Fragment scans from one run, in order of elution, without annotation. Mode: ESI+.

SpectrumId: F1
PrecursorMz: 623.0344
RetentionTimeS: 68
masses: [393.9705, 415.9777, 475.9950, 477.9872, 540.0067, 558.0172, 623.0337]
heights: [356, 400, 376, 352, 958, 562, 999]

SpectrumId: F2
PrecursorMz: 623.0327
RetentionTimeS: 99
masses: [413.9867, 457.9905, 540.0084, 558.0244, 623.0262]
heights: [249, 283, 999, 480, 977]

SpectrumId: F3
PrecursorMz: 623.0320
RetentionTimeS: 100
masses: [391.9810, 415.9692, 477.9928, 540.0056, 541.0132, 558.0194, 623.0253]
heights: [202, 205, 241, 999, 192, 283, 664]

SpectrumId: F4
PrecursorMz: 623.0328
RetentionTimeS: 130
masses: [393.9715, 475.9850, 478.0057, 540.0056, 558.0135, 623.0361]
heights: [178, 224, 208, 760, 316, 999]

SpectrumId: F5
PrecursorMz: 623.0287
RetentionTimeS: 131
masses: [393.9671, 476.0001, 478.0017, 540.0107, 558.0217, 623.0364]
heights: [206, 203, 465, 678, 259, 999]

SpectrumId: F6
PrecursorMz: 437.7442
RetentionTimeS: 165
masses: [70.0599, 71.0630, 98.0572, 126.0523, 127.0838, 128.0869, 129.0985, 130.0489, 130.0969, 147.0745, 155.0795, 156.0829, 167.1161, 169.0963, 172.1058, 186.1228, 195.1125, 227.1008, 244.1285, 245.1298, 252.1322, 269.1611, 283.1759, 284.1817, 312.1779, 312.6743, 372.2284, 380.2305, 381.2338, 429.2440]
heights: [577, 37, 227, 241, 999, 64, 461, 34, 31, 186, 721, 40, 137, 47, 76, 299, 124, 90, 879, 95, 68, 67, 602, 124, 73, 38, 68, 511, 147, 40]

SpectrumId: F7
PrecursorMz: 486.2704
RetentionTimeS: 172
masses: [70.0602, 71.0648, 84.0751, 98.0557, 126.0514, 127.0832, 128.0884, 129.0984, 147.0748, 155.0787, 156.0827, 167.1175, 186.1227, 195.1118, 227.1030, 244.1296, 245.1345, 252.1350, 253.1351, 283.1776, 284.1784, 349.1874, 361.2082, 372.2350, 380.2307, 381.2311, 409.2340, 429.2533, 477.2856]
heights: [369, 45, 47, 178, 243, 999, 48, 128, 100, 689, 70, 132, 307, 174, 34, 577, 71, 148, 40, 442, 36, 51, 50, 35, 535, 108, 36, 52, 118]

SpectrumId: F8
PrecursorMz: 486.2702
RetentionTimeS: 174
masses: [70.0596, 98.0551, 126.0521, 127.0544, 127.0832, 128.0861, 129.0985, 147.0735, 155.0788, 156.0827, 167.1162, 172.1069, 186.1227, 195.1103, 196.1116, 224.1396, 244.1298, 245.1314, 252.1345, 283.1755, 284.1761, 293.1578, 311.1714, 312.1784, 349.1873, 360.7063, 361.2067, 372.2272, 380.2289, 381.2298, 409.2317, 409.7336, 429.2369, 451.2005, 477.2831, 478.2790]
heights: [564, 228, 301, 37, 999, 36, 252, 75, 889, 99, 97, 48, 204, 182, 43, 35, 561, 39, 197, 451, 77, 32, 37, 68, 67, 92, 47, 42, 461, 152, 85, 32, 36, 34, 137, 35]

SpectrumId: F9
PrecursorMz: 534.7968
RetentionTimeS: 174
masses: [70.0600, 84.0770, 98.0553, 126.0513, 127.0835, 129.0978, 147.0728, 155.0782, 156.0835, 167.1182, 186.1231, 195.1116, 196.1125, 224.1422, 227.1010, 244.1278, 245.1289, 252.1343, 269.1573, 283.1805, 292.1680, 312.1809, 312.6786, 349.1822, 360.7050, 380.2294, 381.2317, 409.2327, 409.7360, 457.7678, 477.2795, 478.2848, 526.2981, 527.3112]
heights: [439, 43, 241, 444, 680, 152, 105, 999, 85, 76, 124, 216, 62, 47, 66, 379, 80, 189, 52, 351, 73, 67, 47, 111, 123, 770, 84, 141, 47, 65, 197, 79, 230, 76]

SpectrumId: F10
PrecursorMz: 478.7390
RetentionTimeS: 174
masses: [84.0370, 110.0672, 112.0836, 116.0656, 129.0606, 167.0895, 185.1025, 194.1278, 195.0774, 195.1130, 213.1233, 214.0822, 214.1233, 223.0724, 237.1316, 240.0939, 240.1438, 251.1096, 252.1127, 253.1144, 254.1612, 255.1649, 268.1400, 269.1394, 282.1486, 297.1175, 352.1967, 369.2297, 370.2317, 372.6787, 373.1767, 446.1751, 463.2044, 466.2783, 467.2820, 478.7400]
heights: [135, 999, 97, 172, 282, 120, 163, 89, 96, 86, 430, 69, 115, 78, 156, 76, 152, 69, 252, 65, 743, 75, 297, 64, 67, 196, 81, 122, 103, 81, 76, 135, 243, 862, 200, 68]

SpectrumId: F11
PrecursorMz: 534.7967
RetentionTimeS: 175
masses: [70.0598, 98.0554, 126.0520, 127.0499, 127.0828, 128.0855, 129.0994, 147.0728, 155.0786, 156.0800, 167.1148, 186.1218, 195.1123, 227.1012, 244.1291, 245.1309, 252.1338, 253.1301, 283.1758, 284.1733, 312.1802, 312.6813, 349.1866, 360.7084, 361.2100, 372.2227, 380.2310, 381.2337, 409.2299, 429.2492, 457.7526, 458.2550, 477.2830, 478.2940, 526.3026, 527.3015]
heights: [323, 211, 426, 41, 969, 83, 150, 98, 999, 57, 147, 145, 437, 38, 435, 53, 204, 47, 381, 38, 101, 60, 130, 79, 59, 73, 535, 129, 89, 44, 49, 41, 246, 40, 187, 64]

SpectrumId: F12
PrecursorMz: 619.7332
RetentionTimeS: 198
masses: [407.2257, 455.9952, 477.9883, 540.0078]
heights: [862, 345, 470, 999]

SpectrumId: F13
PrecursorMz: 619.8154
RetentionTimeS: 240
masses: [87.0512, 129.0967, 476.0074, 540.0063, 558.0107]
heights: [258, 321, 280, 999, 280]

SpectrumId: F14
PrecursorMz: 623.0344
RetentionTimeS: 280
masses: [323.1498, 393.9738, 475.9942, 477.9933, 540.0106, 558.0143, 623.0306]
heights: [261, 324, 301, 414, 999, 432, 769]

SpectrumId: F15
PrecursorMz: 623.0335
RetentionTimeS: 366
masses: [123.0388, 305.1353, 393.9665, 478.0039, 540.0057, 623.0370]
heights: [614, 359, 395, 317, 999, 505]

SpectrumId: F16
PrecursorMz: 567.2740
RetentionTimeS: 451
masses: [86.0910, 99.0399, 104.1045, 123.0402, 123.0764, 124.9985, 179.0666, 184.0718, 185.0743, 209.0785, 267.1162, 279.1202, 309.1330, 385.2786, 507.2449, 550.3258]
heights: [70, 49, 366, 96, 69, 90, 99, 999, 72, 59, 83, 87, 58, 47, 216, 49]

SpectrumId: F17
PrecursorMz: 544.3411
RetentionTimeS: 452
masses: [86.0923, 104.1031, 124.9968, 184.0720, 185.0745, 483.2483, 484.2520, 544.3412]
heights: [86, 353, 86, 999, 53, 103, 39, 124]

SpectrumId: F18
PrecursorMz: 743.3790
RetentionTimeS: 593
masses: [86.0919, 123.0399, 137.0584, 151.0709, 179.0636, 181.0804, 184.0729, 197.0744, 211.0874, 223.1353, 237.1120, 239.0931, 251.1281, 255.1175, 279.1165, 307.1491, 311.1466, 313.1584, 341.1592, 343.1748, 353.1576, 369.1921, 381.1866, 403.3133, 425.2238, 445.2474]
heights: [67, 98, 90, 56, 56, 102, 999, 66, 62, 89, 106, 103, 95, 90, 76, 69, 78, 60, 64, 57, 61, 58, 76, 75, 79, 55]

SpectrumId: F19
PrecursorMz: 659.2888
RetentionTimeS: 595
masses: [123.0386, 137.0509, 181.0836, 195.0974, 209.0738, 237.1056, 283.1509, 325.1556, 387.1946, 526.1880, 659.2931]
heights: [103, 91, 59, 65, 45, 50, 46, 43, 60, 41, 999]

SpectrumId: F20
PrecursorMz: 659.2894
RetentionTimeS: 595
masses: [99.0421, 123.0389, 139.0686, 179.0664, 181.0819, 183.0632, 255.1191, 267.1169, 355.2273, 359.2521, 391.1714, 659.2880]
heights: [40, 87, 38, 43, 74, 58, 54, 68, 38, 37, 63, 999]

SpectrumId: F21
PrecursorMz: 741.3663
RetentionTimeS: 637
masses: [121.0592, 123.0388, 137.0537, 151.0339, 164.0795, 177.0879, 181.0839, 184.0720, 185.0751, 193.0814, 195.0985, 209.0785, 223.0925, 237.1097, 253.1083, 253.1385, 255.1152, 277.1441, 307.1507, 325.1574, 349.1999, 357.1407, 381.1850, 383.1640, 383.2061, 385.1846, 397.1698, 403.2016, 435.2313, 438.2170]
heights: [52, 227, 129, 63, 70, 104, 120, 999, 93, 74, 83, 88, 94, 58, 99, 52, 83, 52, 62, 60, 53, 51, 81, 51, 60, 97, 51, 54, 51, 55]

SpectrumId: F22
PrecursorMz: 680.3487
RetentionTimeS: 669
masses: [123.0385, 193.0818, 209.0774, 223.0502, 253.0999, 271.2082, 279.1140, 335.1806, 337.1660, 397.0622, 453.1228, 509.1858, 510.1918, 565.2479, 566.2578, 621.3076, 643.2948, 644.2963]
heights: [98, 47, 31, 98, 32, 47, 142, 96, 31, 49, 129, 241, 44, 85, 47, 103, 999, 182]

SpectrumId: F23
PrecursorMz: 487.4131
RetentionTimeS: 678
masses: [97.0604, 121.0998, 123.0387, 125.0556, 137.0542, 149.1321, 163.0728, 183.0629, 193.0815, 195.0893, 197.0760, 209.0764, 221.1161, 237.1073, 255.1179, 267.1149, 279.1572, 291.1583, 297.1288, 485.3991, 487.4126]
heights: [48, 35, 125, 31, 33, 40, 34, 35, 30, 40, 41, 55, 43, 40, 35, 39, 44, 30, 34, 156, 999]

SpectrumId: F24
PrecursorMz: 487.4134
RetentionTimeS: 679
masses: [97.0597, 123.0396, 123.0774, 137.0556, 179.1009, 181.0857, 182.0850, 193.1184, 197.0848, 209.0775, 223.0945, 237.1133, 239.1263, 255.1203, 401.3081, 485.3959, 487.4145]
heights: [26, 136, 37, 40, 25, 27, 29, 29, 24, 60, 35, 26, 36, 47, 30, 57, 999]

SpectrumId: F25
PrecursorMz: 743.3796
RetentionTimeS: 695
masses: [123.0392, 124.9969, 137.0541, 179.0666, 179.1012, 181.0820, 183.0599, 184.0711, 185.0760, 193.0811, 195.0969, 197.0770, 207.0979, 209.0766, 223.0918, 237.1111, 251.1244, 253.1063, 255.1179, 281.1393, 283.1139, 311.1448, 325.1601, 339.1421, 353.1540, 369.1856, 381.1888, 383.1769, 385.1772, 397.1819, 413.1812, 603.5368, 605.5511, 741.5370]
heights: [140, 34, 82, 33, 31, 65, 36, 999, 35, 51, 56, 35, 41, 52, 34, 118, 44, 43, 75, 37, 77, 50, 33, 31, 39, 33, 36, 44, 41, 45, 31, 70, 98, 40]

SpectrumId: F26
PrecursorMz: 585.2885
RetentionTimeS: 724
masses: [121.0586, 123.0393, 125.0150, 137.0558, 138.0619, 163.0690, 167.0683, 177.0882, 181.0815, 183.0615, 193.0803, 195.0999, 197.0792, 205.0767, 209.0780, 221.1105, 223.0907, 237.1081, 253.1026, 253.1400, 255.1203, 267.1183, 277.1385, 279.1239, 281.0999, 293.1363, 295.1499, 311.1458, 319.2277, 323.1504, 325.1212, 325.1637, 329.1561, 337.1682, 341.1598, 583.4672]
heights: [235, 999, 253, 770, 268, 384, 244, 482, 360, 291, 479, 443, 294, 250, 619, 274, 250, 262, 253, 253, 410, 280, 306, 500, 330, 250, 419, 321, 256, 399, 259, 291, 464, 303, 378, 259]

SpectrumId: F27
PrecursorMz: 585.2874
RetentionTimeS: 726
masses: [101.0556, 121.0585, 123.0387, 137.0534, 163.0707, 179.0676, 181.0807, 191.0676, 193.0787, 195.0966, 197.0763, 209.0770, 223.0898, 237.1138, 237.1482, 249.1138, 253.1050, 255.1151, 265.1402, 267.1148, 268.1245, 271.1124, 279.1191, 283.1157, 295.1543, 311.1433, 323.1525, 325.1576, 329.1569, 335.1866, 337.1667, 339.1454, 341.1621, 351.1792, 569.4856, 583.4738]
heights: [229, 553, 999, 481, 232, 318, 781, 269, 252, 323, 427, 492, 472, 272, 266, 218, 392, 384, 295, 450, 232, 209, 458, 346, 238, 352, 289, 272, 438, 206, 209, 220, 263, 209, 306, 258]

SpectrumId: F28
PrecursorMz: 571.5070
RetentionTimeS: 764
masses: [121.0607, 123.0386, 123.1138, 137.0550, 137.0926, 165.0505, 165.0873, 169.0453, 177.0930, 179.0687, 181.0821, 183.0616, 193.0822, 195.0990, 197.0760, 209.0804, 211.0913, 221.1155, 223.0951, 237.1076, 239.1221, 251.1265, 253.1062, 255.1178, 265.1065, 267.1212, 281.1423, 283.1148, 309.1680, 313.1640, 325.1592, 329.1590, 337.1608, 569.2911, 569.4868, 571.5089]
heights: [166, 257, 52, 115, 54, 81, 47, 51, 48, 91, 162, 72, 62, 83, 118, 72, 77, 69, 90, 121, 51, 74, 55, 54, 45, 103, 51, 78, 55, 102, 92, 92, 53, 55, 102, 999]

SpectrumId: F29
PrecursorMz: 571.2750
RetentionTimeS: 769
masses: [121.0594, 123.0378, 125.0174, 137.0517, 151.0674, 165.0456, 179.0636, 179.1039, 181.0802, 183.0593, 193.0829, 195.0995, 197.0762, 209.0772, 211.0914, 221.1161, 223.0944, 237.1087, 239.0875, 239.1242, 251.1248, 253.1044, 255.1177, 265.1412, 267.1227, 269.1381, 281.1019, 295.1565, 307.1502, 309.1304, 313.1644, 321.1927, 323.1384, 329.1560, 341.1535, 569.4875]
heights: [222, 999, 141, 651, 144, 175, 165, 185, 436, 280, 397, 420, 351, 258, 221, 155, 209, 416, 151, 136, 143, 262, 321, 151, 391, 190, 143, 144, 138, 131, 228, 150, 187, 503, 141, 205]

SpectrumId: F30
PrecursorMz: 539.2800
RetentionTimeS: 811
masses: [121.0585, 123.0391, 137.0549, 163.0717, 165.0492, 181.0842, 193.0816, 195.0968, 197.0766, 207.0993, 209.0786, 221.1170, 223.0966, 235.1291, 237.1086, 238.1075, 251.0896, 253.1023, 267.1210, 277.1459, 279.1179, 281.1335, 281.2936, 282.2783, 283.2822, 293.1342, 293.1709, 295.1183, 295.1510, 299.3100, 325.1606, 351.1770, 353.1990, 409.2195, 410.2232, 537.3025]
heights: [85, 313, 107, 114, 86, 182, 187, 115, 93, 86, 144, 142, 134, 130, 245, 81, 75, 111, 107, 72, 160, 72, 136, 999, 314, 108, 92, 78, 148, 221, 94, 90, 88, 74, 77, 77]

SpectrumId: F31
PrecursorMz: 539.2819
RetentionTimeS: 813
masses: [123.0381, 179.0691, 181.0807, 193.0829, 195.0968, 209.0763, 221.1139, 223.0915, 237.1081, 279.1215, 281.2957, 282.2784, 283.2836, 284.2839, 293.1360, 295.1479, 299.3069, 300.3089]
heights: [122, 37, 58, 45, 69, 38, 36, 46, 62, 50, 105, 999, 208, 33, 43, 42, 101, 32]

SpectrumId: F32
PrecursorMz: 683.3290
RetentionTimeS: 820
masses: [123.0395, 137.0532, 153.0505, 181.0440, 181.0809, 183.0599, 193.0818, 195.0972, 197.0744, 207.0969, 209.0798, 221.1104, 223.0893, 237.1110, 251.1263, 253.1009, 253.1369, 255.1207, 267.1194, 271.1128, 295.1531, 307.1521, 309.1326, 313.1624, 323.1497, 325.1623, 329.1519, 353.1994, 363.1932, 365.1586, 365.1963, 367.1723, 369.1890, 383.1682, 385.1924, 409.1876]
heights: [999, 399, 246, 232, 280, 324, 241, 495, 598, 307, 399, 260, 246, 562, 470, 462, 313, 982, 454, 329, 327, 321, 280, 362, 412, 299, 484, 269, 246, 302, 374, 315, 357, 304, 263, 318]

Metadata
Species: Homo sapiens
MS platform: maXis
Study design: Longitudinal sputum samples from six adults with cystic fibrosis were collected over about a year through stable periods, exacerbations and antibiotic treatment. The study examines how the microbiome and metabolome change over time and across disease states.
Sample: clinical group: cystic fibrosis; extract: ethyl acetate and methanol; material: sputum; method: Bruker maXis Impact II, C18 reversed-phase LC-MS/MS
Study: Longitudinal CF Sputum Samples
Repository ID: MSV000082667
